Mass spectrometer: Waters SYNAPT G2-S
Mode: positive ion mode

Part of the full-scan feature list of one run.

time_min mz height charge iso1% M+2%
9.47 447.270 8.9e2 - - -
9.47 239.090 8.2e2 - - -
9.47 497.320 7.9e2 - - -
9.47 622.473 6.6e2 - - -
9.47 541.123 6.5e2 - - -
9.47 226.160 6.1e2 - - -
9.47 157.085 4.9e2 - - -
9.47 333.335 4.5e2 - - -
9.47 423.274 4.4e2 - - -
9.47 185.890 4.2e2 - - -
9.47 104.071 3.9e2 - - -
9.47 346.789 3.3e2 - - -
9.47 365.104 2.9e2 - - -
9.47 164.931 2.6e2 - - -
9.53 261.110 1.6e3 - - -
9.53 373.232 1.5e3 - - -
9.53 199.181 1.3e3 - - -
9.53 236.168 9.0e2 - - -
9.53 575.413 8.8e2 - - -
9.53 531.392 8.5e2 - - -
9.53 114.067 8.5e2 - - -
9.53 319.261 7.6e2 - - -
9.53 351.253 6.7e2 - - -
9.53 242.848 5.1e2 - - -
9.53 228.232 4.9e2 - - -
9.53 284.815 4.9e2 - - -
9.53 445.168 4.6e2 - - -
9.53 201.111 4.6e2 - - -
9.53 285.134 4.3e2 - - -
9.53 795.545 4.3e2 - - -
9.53 351.156 4.1e2 - - -
9.53 389.208 4.0e2 - - -
9.53 591.386 3.9e2 - - -
9.53 160.098 3.6e2 - - -
9.53 236.998 3.3e2 - - -
9.53 166.109 2.6e2 - - -
9.53 359.210 2.2e2 - - -
9.58 471.329 1.4e3 - - -
9.58 603.445 1.1e3 - - -
9.58 443.220 9.6e2 - - -
